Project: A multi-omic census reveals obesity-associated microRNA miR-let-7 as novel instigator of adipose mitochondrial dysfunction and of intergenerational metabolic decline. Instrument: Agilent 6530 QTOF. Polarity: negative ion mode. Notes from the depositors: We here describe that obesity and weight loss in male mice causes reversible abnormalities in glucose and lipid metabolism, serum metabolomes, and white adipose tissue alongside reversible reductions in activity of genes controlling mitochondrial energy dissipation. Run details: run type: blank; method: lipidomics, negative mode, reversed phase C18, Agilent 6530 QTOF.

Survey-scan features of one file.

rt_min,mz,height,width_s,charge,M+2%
4.41,411.343,1.1e3,18,-,-
4.41,792.856,9.5e2,20,-,-
4.42,226.982,9.9e2,6,-,-
4.42,375.178,9.6e2,17,-,-
4.42,441.255,9.4e2,13,-,-
4.42,381.229,9.0e2,13,-,-
4.43,197.050,1.5e3,5,-,-
4.43,285.180,1.2e3,26,-,-
4.43,382.011,9.0e2,41,-,-
4.44,195.084,1.3e3,3,-,-
4.44,411.347,1.1e3,23,-,-
4.44,212.099,9.1e2,4,-,-
4.45,158.937,1.7e3,8,-,-
4.45,253.031,1.3e3,35,-,-
4.45,311.169,9.8e2,15,-,-
4.46,155.001,1.6e3,6,-,-
4.46,500.175,9.9e2,8,-,-
4.46,325.182,9.2e2,14,-,-
4.46,218.935,9.1e2,3,-,-
4.47,202.033,9.6e2,4,-,-
4.48,209.006,1.4e3,6,-,-
4.48,297.249,9.5e2,3,-,-
4.49,226.979,1.0e3,10,-,-
4.49,362.978,1.1e3,2,-,-
4.52,179.055,1.3e3,24,-,-
4.52,241.218,1.1e3,8,-,-
4.52,218.930,1.1e3,10,-,-
4.52,475.206,1.0e3,25,-,-
4.53,489.282,1.3e3,6,-,-
4.53,321.004,1.0e3,31,-,-
4.54,138.019,1.5e3,69,-,-
4.54,283.034,1.5e3,7,-,-
4.54,464.012,1.0e3,10,-,-
4.55,197.049,1.7e3,24,-,-
4.55,181.071,1.2e3,14,-,-
4.56,280.979,9.6e2,10,-,-
4.57,482.149,1.1e3,27,-,-
4.57,218.932,1.0e3,8,-,-
4.59,240.976,1.0e3,16,-,-
4.61,423.143,1.2e3,9,-,-
4.61,305.162,9.6e2,5,-,-
4.63,203.027,1.1e3,7,-,-
4.63,415.305,1.5e3,88,-,-
4.63,269.086,1.0e3,10,-,-
4.64,444.980,1.1e3,21,-,-
4.65,966.000,1.0e3,39,-,-
4.65,567.007,9.1e2,32,-,-
4.66,202.030,1.1e3,4,-,-
4.68,219.008,1.2e3,4,-,-
4.68,403.004,1.1e3,47,-,-
4.68,321.000,1.1e3,9,-,-
4.68,157.083,9.3e2,7,-,-
4.68,146.969,1.1e3,3,-,-
4.68,417.321,1.1e3,36,-,-
4.68,401.131,1.1e3,7,-,-
4.68,340.122,1.1e3,14,-,-
4.68,216.934,1.0e3,24,-,-
4.68,619.017,9.1e2,43,-,-
4.68,226.976,9.0e2,6,-,-
4.69,227.200,1.5e3,168,-,-
4.69,362.982,1.2e3,25,-,-
4.69,441.252,1.1e3,16,-,-
4.70,217.163,9.7e2,3,-,-
4.71,411.344,9.1e2,5,-,-
4.72,403.119,1.2e3,26,-,-
4.72,134.047,9.4e2,13,-,-
4.73,241.215,1.5e3,48,-,-
4.73,217.159,1.0e3,3,-,-
4.73,423.149,1.0e3,6,-,-
4.73,311.168,1.1e3,23,-,-
4.73,417.326,1.0e3,18,-,-
4.73,751.006,9.6e2,68,-,-
4.74,951.578,9.5e2,5,1,68
4.75,300.008,1.4e3,134,-,-
4.75,340.127,1.1e3,7,-,-
4.76,537.014,1.3e3,77,-,-
4.76,362.978,9.3e2,4,-,-
4.77,202.035,9.8e2,8,-,-
4.78,422.130,1.7e3,3,-,-
4.78,181.069,1.2e3,4,-,-
4.78,234.973,9.7e2,4,-,-
4.79,489.278,1.6e3,14,-,-
4.79,180.972,1.1e3,22,-,-
4.80,285.178,9.1e2,5,-,-
4.81,301.004,9.2e2,21,-,-
4.82,146.967,1.4e3,10,-,-
4.82,181.070,1.4e3,50,-,-
4.83,203.027,1.0e3,3,-,-
4.83,337.229,1.5e3,64,-,-
4.83,223.140,1.4e3,5,-,-
4.83,159.076,1.3e3,12,-,-
4.83,401.136,1.0e3,5,-,-
4.83,447.033,1.0e3,15,-,-
4.84,158.938,1.7e3,9,-,-
4.85,282.249,1.6e3,3,-,-
4.85,98.941,9.0e2,10,-,-
4.86,325.309,1.3e3,10,-,-
4.86,179.054,1.3e3,3,-,-
4.86,253.030,1.2e3,4,-,-
4.86,417.035,1.2e3,30,-,-
